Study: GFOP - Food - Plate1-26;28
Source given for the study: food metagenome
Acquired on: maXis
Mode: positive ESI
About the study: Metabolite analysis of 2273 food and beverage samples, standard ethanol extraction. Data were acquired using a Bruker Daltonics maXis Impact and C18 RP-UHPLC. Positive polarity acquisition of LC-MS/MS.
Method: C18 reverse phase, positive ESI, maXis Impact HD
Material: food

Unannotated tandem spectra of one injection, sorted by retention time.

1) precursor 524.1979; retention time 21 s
MZ: 119.049 123.044 136.075 137.078 147.044 148.047 165.054 166.058 182.081 183.084 184.086
relative abundance: 45 105 705 73 86 11 904 100 999 104 10

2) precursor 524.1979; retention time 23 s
MZ: 119.049 123.044 136.075 137.078 147.044 148.044 165.054 166.058 182.081 183.085
relative abundance: 41 100 720 75 88 12 905 103 999 125

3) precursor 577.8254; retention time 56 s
MZ: 110.072 147.076 188.071 189.074 227.100 231.123 235.119 244.129 245.131 330.190 456.266 509.294 568.822 577.827
relative abundance: 424 290 179 86 90 99 199 999 126 95 89 81 77 344

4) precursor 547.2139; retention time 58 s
MZ: 132.080 144.081 146.060 147.065 159.091 162.054 170.059 188.070 189.074 190.052 190.071 205.096 206.099 208.060
relative abundance: 15 25 80 13 45 94 12 999 115 25 19 282 39 31

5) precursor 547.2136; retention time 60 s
MZ: 146.060 147.062 159.092 162.055 188.070 189.075 190.049 191.057 204.072 205.097 206.100 207.064 208.057 352.102
relative abundance: 132 28 51 220 999 138 95 23 30 185 83 124 110 24

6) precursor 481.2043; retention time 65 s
MZ: 136.062 259.120 277.128 278.132 298.091 302.123 303.127 319.151 320.155 481.201
relative abundance: 208 99 860 152 52 332 68 999 277 151

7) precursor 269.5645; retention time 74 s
MZ: 98.976 130.065 131.066 132.080 140.984 143.001 161.012 177.007 179.021 189.005 195.020 219.018 237.029 255.038
relative abundance: 84 999 61 68 62 104 134 69 41 66 67 77 234 352

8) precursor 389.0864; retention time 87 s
MZ: 162.054 190.050 204.063 208.060 220.029 230.040 238.038 246.005 256.049 264.016 265.024 282.028 283.031 300.037
relative abundance: 680 139 78 102 71 102 96 71 160 329 59 999 126 179

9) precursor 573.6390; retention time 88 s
MZ: 162.054 163.059 190.049 208.060 209.062 264.018 282.028 300.036 370.113 408.060 409.064 426.071 427.074 444.083
relative abundance: 999 109 486 899 165 248 692 116 216 525 97 866 129 246

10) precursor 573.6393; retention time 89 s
MZ: 162.055 190.049 204.066 208.060 209.064 264.018 282.029 300.040 370.112 408.060 409.063 426.072 427.074 444.081
relative abundance: 999 489 99 768 90 150 677 161 121 509 99 958 176 266

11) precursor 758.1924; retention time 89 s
MZ: 145.048 162.055 190.050 208.060 209.064 282.026 370.113 371.117 392.095 393.097 394.101 408.060 426.069 444.080
relative abundance: 18 120 140 499 49 17 460 88 999 137 18 41 96 26

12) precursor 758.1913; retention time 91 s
MZ: 162.054 190.049 208.060 209.063 282.029 370.113 371.115 372.119 392.094 393.098 408.060 426.071 427.073 444.080
relative abundance: 108 127 507 64 26 444 95 22 999 123 47 85 18 33

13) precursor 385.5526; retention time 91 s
MZ: 110.071 162.054 163.058 190.049 204.069 208.062 238.037 246.008 254.032 256.047 264.017 282.028 283.024 300.040
relative abundance: 135 890 107 139 84 87 170 162 74 231 329 999 79 179

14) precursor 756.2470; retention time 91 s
MZ: 162.054 163.058 190.050 208.060 209.063 370.112 371.117 372.119 392.095 393.100 408.059 426.069 427.070 444.081
relative abundance: 204 26 239 898 114 892 151 47 999 46 100 190 27 49

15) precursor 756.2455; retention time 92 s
MZ: 162.054 190.050 191.053 208.060 209.062 250.073 282.028 370.113 371.117 392.095 393.097 408.061 426.071 444.080
relative abundance: 185 245 28 896 90 29 42 792 150 999 52 88 180 60

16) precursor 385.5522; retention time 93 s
MZ: 110.070 162.055 163.058 190.051 204.064 208.061 235.124 238.037 246.004 256.051 264.018 282.028 300.038 330.191
relative abundance: 183 944 111 221 92 140 64 152 117 206 381 999 180 68

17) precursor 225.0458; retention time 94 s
MZ: 98.974 110.975 128.986 144.043 146.061 146.994 162.055 163.055 186.054 192.036 200.000 210.044 218.011 220.026
relative abundance: 133 135 167 104 119 137 999 91 270 145 104 195 177 162

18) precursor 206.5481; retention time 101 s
MZ: 98.973 116.050 130.063 134.059 135.064 144.043 148.039 162.055 163.058
relative abundance: 20 98 40 151 27 241 110 999 24

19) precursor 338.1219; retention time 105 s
MZ: 130.065 131.067 146.059 147.041 176.071 223.037 256.050 282.030
relative abundance: 999 85 150 32 112 35 65 58

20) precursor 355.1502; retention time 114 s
MZ: 130.065 131.066 132.077 145.028 146.061 147.063 176.071 177.053 250.037 255.040 268.052
relative abundance: 999 111 17 40 185 21 22 51 17 27 30

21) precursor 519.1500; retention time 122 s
MZ: 130.065 131.069 176.071 191.039 200.045 270.066 279.070 320.112 338.124 347.094 360.106 399.083 438.126 519.151
relative abundance: 999 96 135 36 26 41 31 34 92 33 36 40 53 73

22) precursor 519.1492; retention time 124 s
MZ: 130.065 131.068 176.071 191.039 200.043 279.072 320.112 338.124 360.104 381.071 394.080 399.082 438.124 519.148
relative abundance: 999 90 190 35 36 25 30 117 48 30 27 28 92 62

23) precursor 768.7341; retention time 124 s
MZ: 130.064 177.054 178.058 265.154 266.157 270.072 279.070 438.123 439.126 519.151 519.651 520.151 520.654 538.123
relative abundance: 43 120 30 182 149 47 29 295 63 999 462 222 58 44

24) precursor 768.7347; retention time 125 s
MZ: 130.066 177.055 265.155 266.158 270.073 279.071 357.098 438.123 439.126 519.150 519.653 520.152 520.655 538.118
relative abundance: 50 97 167 128 35 64 40 422 40 999 544 237 59 69

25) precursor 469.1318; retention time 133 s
MZ: 130.065 131.070 144.079 163.042 172.075 176.067 226.083 341.075 469.132
relative abundance: 197 28 31 47 194 24 29 25 999

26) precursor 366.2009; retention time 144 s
MZ: 119.050 129.101 130.062 145.028 146.059 147.043 149.059 157.038 175.038 176.043 177.054 179.069 207.065 208.066
relative abundance: 160 75 40 266 96 343 50 42 907 45 360 103 999 77

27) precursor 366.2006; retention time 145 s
MZ: 117.034 119.049 129.102 145.028 146.059 147.044 149.059 157.041 175.038 176.041 177.054 179.068 207.064 208.066
relative abundance: 90 138 107 234 46 242 39 45 709 59 449 48 999 42

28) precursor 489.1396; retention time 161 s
MZ: 130.065 131.067 172.076 176.070 226.085 244.096 268.048 316.049 320.115 338.124 360.107 380.132 394.079 423.117
relative abundance: 999 103 248 118 52 35 48 43 43 57 75 41 61 76

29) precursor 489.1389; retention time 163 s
MZ: 130.065 131.069 172.075 173.079 176.071 226.086 244.097 320.112 338.124 357.096 360.105 394.082 423.116 489.139
relative abundance: 999 104 196 36 75 53 37 45 61 38 80 82 49 36

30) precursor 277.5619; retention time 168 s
MZ: 110.973 128.984 130.065 131.070 143.003 146.996 158.995 176.070 195.013 232.029 237.026 250.040 255.040 268.049
relative abundance: 77 64 999 148 67 68 69 99 70 83 311 96 416 124

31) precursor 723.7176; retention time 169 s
MZ: 130.064 337.104 357.094 358.099 369.073 394.080 395.087 423.119 424.119 489.138 490.140 492.146 508.109 509.118
relative abundance: 62 24 112 21 26 43 19 543 82 999 231 51 135 27

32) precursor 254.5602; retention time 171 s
MZ: 98.977 110.975 124.990 128.985 130.065 131.068 143.003 158.994 161.015 206.049 224.063 232.031 237.027 250.037
relative abundance: 55 73 56 72 999 115 121 141 59 70 65 70 151 77

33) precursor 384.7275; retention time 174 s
MZ: 84.045 110.072 119.048 147.044 148.050 157.042 175.038 176.041 179.071 207.064 208.067 231.124 271.190 305.140
relative abundance: 16 62 135 245 16 24 665 46 26 999 43 63 16 14

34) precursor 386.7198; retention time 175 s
MZ: 91.054 110.072 119.049 127.039 147.044 148.049 157.040 175.038 176.042 177.051 179.070 207.065 208.068
relative abundance: 16 19 100 18 192 26 25 639 70 10 30 999 93

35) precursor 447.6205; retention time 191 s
MZ: 97.028 105.017 109.026 127.037 141.053 145.049 159.029 169.049 170.055 183.065 186.054 201.075 207.065 394.081
relative abundance: 120 78 96 234 114 151 197 999 81 410 74 444 63 161

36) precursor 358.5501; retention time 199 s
MZ: 84.080 86.096 117.034 129.102 136.075 145.028 146.033 149.060 177.054 178.056 180.113 181.097 208.109 209.094
relative abundance: 72 46 104 245 135 629 47 57 999 141 71 77 79 56

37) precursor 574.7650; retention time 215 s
MZ: 86.097 129.103 136.075 147.111 163.038 173.128 174.129 198.085 201.123 226.083 231.097 237.125 310.176 411.225
relative abundance: 187 114 63 68 121 999 65 93 137 106 63 63 134 148

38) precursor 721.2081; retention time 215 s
MZ: 109.028 162.055 163.058 190.049 191.054 208.060 209.063 270.076 280.081 298.068 316.080 334.091 352.103 478.134
relative abundance: 73 999 90 849 114 690 78 90 63 84 236 311 246 159

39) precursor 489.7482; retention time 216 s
MZ: 70.066 127.087 136.076 142.086 157.097 187.107 188.110 189.088 217.082 356.158 373.182 382.700 383.202 434.242
relative abundance: 104 105 127 260 90 999 95 99 131 175 102 320 203 92

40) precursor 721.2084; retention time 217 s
MZ: 109.027 162.055 163.057 190.050 191.052 208.060 209.064 270.074 298.072 316.082 334.092 352.104 478.135 559.159
relative abundance: 60 999 97 852 116 605 57 78 57 203 288 219 82 62

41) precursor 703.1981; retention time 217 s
MZ: 109.028 162.055 163.058 190.049 191.052 208.060 262.071 270.075 280.080 298.072 316.082 334.093 335.095 352.102
relative abundance: 52 999 99 649 77 368 41 68 40 65 165 176 38 126

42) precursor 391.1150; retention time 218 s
MZ: 86.096 127.040 146.996 166.050 167.053 183.112 200.069 200.145 219.019 221.088 237.029 246.075 263.100 311.077
relative abundance: 156 82 85 999 360 87 215 84 128 91 239 134 141 102

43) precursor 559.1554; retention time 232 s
MZ: 109.028 134.058 162.055 163.058 190.049 191.054 208.060 209.063 262.069 270.079 280.080 316.079 334.093 352.104
relative abundance: 28 13 999 109 309 43 195 29 22 16 14 27 28 12

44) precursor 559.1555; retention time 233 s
MZ: 129.101 162.055 163.058 177.057 190.048 191.052 207.062 208.059 209.066 268.047 282.026 316.082 334.092 407.088
relative abundance: 28 999 104 25 313 42 28 187 26 36 24 36 35 27

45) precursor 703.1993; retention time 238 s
MZ: 162.055 163.057 190.049 191.053 207.063 208.060 262.072 270.076 280.081 298.072 316.081 334.090 352.098 703.198
relative abundance: 999 84 853 104 215 624 76 121 80 92 203 270 104 76

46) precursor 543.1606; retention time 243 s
MZ: 146.060 147.063 162.054 174.055 175.057 190.051 192.065 207.065 208.061 245.125 246.071 300.086 318.098 336.110
relative abundance: 999 90 130 264 38 36 145 29 63 17 23 24 17 16

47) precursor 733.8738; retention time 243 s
MZ: 147.079 162.055 163.040 175.037 177.054 190.053 207.065 208.066 217.136 244.128 351.106 369.126 650.650 731.183
relative abundance: 92 54 41 112 98 72 999 123 55 197 71 53 48 46

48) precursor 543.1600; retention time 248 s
MZ: 146.060 147.064 162.054 163.057 174.055 175.043 175.059 190.051 192.065 207.062 208.060 226.121 246.076 318.095
relative abundance: 999 131 182 25 342 26 34 46 142 73 69 22 41 29

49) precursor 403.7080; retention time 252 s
MZ: 70.066 120.080 121.083 141.101 169.097 217.133 219.149 220.152 222.128 227.105 245.114 247.144 248.148 318.184
relative abundance: 164 999 71 130 138 306 539 105 52 79 363 275 54 65

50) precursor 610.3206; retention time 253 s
MZ: 129.102 143.117 171.113 186.125 217.133 227.103 245.128 326.170 333.183 403.207 480.245 525.269 525.769 526.271
relative abundance: 351 284 206 244 999 563 454 443 187 269 188 546 246 173

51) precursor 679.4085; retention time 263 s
MZ: 70.067 116.069 120.079 177.055 207.064 213.123 214.126 217.133 219.149 245.128 247.145 318.181 360.191 409.249
relative abundance: 79 128 69 69 79 999 141 131 90 125 137 57 97 63

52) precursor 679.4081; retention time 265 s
MZ: 116.071 120.082 177.056 197.129 207.064 211.144 213.123 214.126 217.134 226.154 263.138 312.197 409.248 638.352
relative abundance: 55 58 87 58 148 59 999 146 61 67 227 58 69 54

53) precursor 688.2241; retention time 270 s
MZ: 129.102 147.043 169.133 175.039 177.052 207.066 208.068 213.125 217.131 219.148 247.144 351.106 369.118 433.172
relative abundance: 39 39 47 204 38 999 155 81 46 106 78 43 69 48

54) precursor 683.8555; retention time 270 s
MZ: 120.081 129.102 217.133 219.148 220.152 227.103 245.128 247.143 318.183 326.170 333.180 525.268 560.787 561.287
relative abundance: 782 217 342 999 251 271 236 793 263 320 200 295 301 242

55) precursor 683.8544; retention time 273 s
MZ: 130.065 145.028 177.055 247.144 248.129 337.108 460.176 460.677 461.178 461.681 462.174 469.183 497.161 515.171
relative abundance: 48 22 133 31 65 51 999 823 284 94 45 27 33 38

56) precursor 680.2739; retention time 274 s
MZ: 145.028 167.069 177.054 207.064 248.129 265.154 337.106 460.175 460.677 461.178 461.683 462.174 497.158 515.172
relative abundance: 24 32 142 27 36 55 29 999 618 197 41 33 35 50

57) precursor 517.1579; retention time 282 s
MZ: 130.067 131.069 145.027 177.055 268.048 517.158
relative abundance: 119 54 32 141 47 999

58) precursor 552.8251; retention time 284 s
MZ: 86.097 136.075 193.097 194.101 215.139 221.092 240.098 243.135 258.108 271.177 288.204 371.192 401.288 514.372
relative abundance: 202 810 999 131 103 306 87 105 141 132 194 148 210 180

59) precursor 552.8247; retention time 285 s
MZ: 86.097 136.076 193.097 194.099 215.139 221.092 243.134 253.165 258.108 271.176 288.203 371.192 401.288 514.373
relative abundance: 230 861 999 117 111 309 108 84 155 129 219 155 229 169

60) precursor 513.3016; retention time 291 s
MZ: 86.098 109.029 127.040 130.065 131.067 136.078 145.030 177.055 178.058 198.053 342.094
relative abundance: 23 26 22 999 110 27 67 243 32 32 40

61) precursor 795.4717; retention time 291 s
MZ: 183.148 199.107 209.091 211.144 227.102 231.171 280.166 326.173 393.250 439.253 441.306 680.391 736.938 795.473
relative abundance: 320 287 329 331 266 548 486 404 292 278 376 316 269 999

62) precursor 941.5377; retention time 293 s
MZ: 136.075 181.097 197.128 231.170 275.102 292.128 421.173 422.174 441.308 730.378 730.952 731.454 825.955 941.537
relative abundance: 542 333 173 180 169 970 730 175 343 200 255 177 180 999

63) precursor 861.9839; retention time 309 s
MZ: 130.065 147.045 172.076 175.039 177.054 207.021 207.065 208.069 351.108 369.118 370.127 437.206 473.278 861.981
relative abundance: 109 21 41 91 42 25 999 124 73 139 20 19 29 81

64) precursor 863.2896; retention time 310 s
MZ: 130.064 131.070 147.044 172.074 175.039 177.057 207.065 208.069 351.108 369.118 376.214 473.274
relative abundance: 174 34 32 68 103 80 999 106 71 132 22 53

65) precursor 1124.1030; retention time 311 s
MZ: 177.054 207.066 227.102 326.170 342.186 441.199 455.267 475.223 476.223 583.324 584.327 620.346 638.357 1057.542
relative abundance: 257 490 504 370 230 402 319 999 241 739 421 197 293 254

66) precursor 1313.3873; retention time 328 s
MZ: 227.103 326.173 340.162 455.263 475.224 476.227 583.323 584.331 638.352 984.549 1032.611 1033.617 1057.537 1058.537
relative abundance: 270 285 120 183 999 225 651 173 222 123 214 172 374 194

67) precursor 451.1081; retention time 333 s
MZ: 117.034 140.985 145.029 149.059 158.997 177.007 177.054 178.058 219.018 243.021 261.027 269.033 287.045 437.075
relative abundance: 79 89 532 100 127 156 999 166 100 112 121 96 280 65

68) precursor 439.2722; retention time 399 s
MZ: 303.127 373.235 395.360 437.194
relative abundance: 54 53 101 999

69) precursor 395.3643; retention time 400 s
MZ: 121.103 124.109 133.067 180.175 195.188 197.201 198.188 335.156 353.162 354.151 377.353 378.356 393.264 395.363
relative abundance: 51 36 36 44 44 999 212 161 308 41 708 232 103 936

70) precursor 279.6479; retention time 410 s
MZ: 86.098 104.108 112.992 125.000 131.002 136.931 149.013 154.942 172.952 180.958 184.074 198.968 216.979 228.979
relative abundance: 157 426 225 235 197 239 160 187 170 182 999 248 294 179

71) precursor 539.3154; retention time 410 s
MZ: 86.098 104.107 146.983 184.074 337.207 337.274 338.276 473.200 483.249 484.252 502.330 503.335 509.778 539.316
relative abundance: 65 453 193 58 74 153 32 111 999 164 106 35 49 66

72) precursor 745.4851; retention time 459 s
MZ: 125.000 148.997 184.074 185.074 308.287 573.492 597.489 599.497 619.469 620.473 621.477 742.521 743.541 745.477
relative abundance: 39 317 999 67 41 41 97 54 247 88 66 44 40 284

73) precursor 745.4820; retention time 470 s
MZ: 148.999 167.008 184.075 185.077 465.241 597.489 599.499 600.516 601.510 619.474 620.478 742.544 743.548 745.480
relative abundance: 236 39 999 38 52 93 44 36 44 269 127 36 61 280

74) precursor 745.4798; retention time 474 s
MZ: 148.997 184.074 185.074 306.283 573.498 597.496 598.488 599.498 619.472 620.473 621.484 742.541 743.553 745.481
relative abundance: 278 999 65 40 42 111 62 57 249 145 36 101 72 193

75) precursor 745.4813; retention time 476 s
MZ: 148.997 184.073 185.077 465.235 597.493 598.496 599.499 600.504 619.468 620.477 621.491 742.543 743.552 745.480
relative abundance: 346 999 95 37 107 51 41 38 248 89 37 106 34 301

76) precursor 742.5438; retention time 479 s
MZ: 148.999 184.074 185.077 263.241 306.280 307.283 337.277 597.489 598.491 599.504 600.508 619.472 620.479 742.548
relative abundance: 217 999 72 51 340 82 147 355 208 369 187 234 58 95

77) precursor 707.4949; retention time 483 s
MZ: 89.059 184.072 203.051 365.106 366.109 707.496
relative abundance: 13 36 16 89 27 999

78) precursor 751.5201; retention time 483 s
MZ: 184.074 291.228 748.502 751.522
relative abundance: 127 58 31 999

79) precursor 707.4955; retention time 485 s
MZ: 184.072 365.106 366.108 707.497
relative abundance: 65 302 48 999

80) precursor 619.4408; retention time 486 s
MZ: 289.944 331.956 351.961 353.958 393.971 413.980 415.973 455.989 475.997 477.991 540.008 541.009 558.018 619.442
relative abundance: 25 39 42 30 72 44 62 90 87 182 431 47 180 999

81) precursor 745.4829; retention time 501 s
MZ: 148.998 184.074 185.078 306.279 571.474 572.480 597.493 598.493 599.495 619.473 620.474 742.542 743.545 745.480
relative abundance: 314 999 66 50 420 191 98 83 43 296 115 84 63 316

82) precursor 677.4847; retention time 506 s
MZ: 184.074 576.511 677.485
relative abundance: 17 26 999

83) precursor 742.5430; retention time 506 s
MZ: 148.998 184.074 185.077 306.279 337.277 571.474 572.477 573.481 597.490 598.495 599.500 600.508 619.475 742.541
relative abundance: 179 999 48 183 58 361 127 43 271 97 211 75 166 108

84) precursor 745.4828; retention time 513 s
MZ: 148.997 184.073 185.078 467.259 571.474 572.483 573.484 597.489 598.498 599.497 619.473 620.479 742.540 745.482
relative abundance: 456 999 84 66 315 139 46 200 90 60 408 177 91 530

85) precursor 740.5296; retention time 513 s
MZ: 148.997 184.074 185.074 263.238 306.280 335.262 337.277 571.473 572.477 597.492 598.489 599.506 600.512 619.473
relative abundance: 165 999 47 50 219 45 70 279 64 524 191 360 142 176

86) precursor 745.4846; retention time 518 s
MZ: 148.998 184.074 185.076 465.242 571.474 572.480 573.491 574.495 597.490 598.495 619.471 620.474 742.539 745.480
relative abundance: 956 999 90 90 216 108 303 131 341 143 767 322 130 860

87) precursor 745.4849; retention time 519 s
MZ: 148.997 167.009 184.074 571.474 573.490 574.495 597.490 598.491 599.498 619.471 620.479 621.483 742.541 745.481
relative abundance: 895 84 999 173 692 319 286 108 92 735 334 84 100 705

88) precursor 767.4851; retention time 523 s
MZ: 176.993 184.073 195.003 196.008 365.107 573.490 574.494 575.505 595.469 596.480 597.486 598.492 625.523 767.475
relative abundance: 27 391 999 42 29 134 101 35 65 34 99 33 86 288

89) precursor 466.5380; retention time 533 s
MZ: 214.260 242.285 466.537
relative abundance: 10 26 999

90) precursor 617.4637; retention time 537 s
MZ: 289.945 331.954 351.963 393.971 413.978 415.973 455.991 457.986 475.996 477.990 540.008 541.006 558.021 617.463
relative abundance: 12 19 11 38 33 30 32 12 38 71 182 14 63 999

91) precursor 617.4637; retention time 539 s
MZ: 289.943 331.955 351.958 353.956 373.963 393.970 413.979 415.975 455.987 475.998 477.990 540.008 558.018 617.462
relative abundance: 15 22 13 14 16 51 34 28 42 53 85 208 82 999
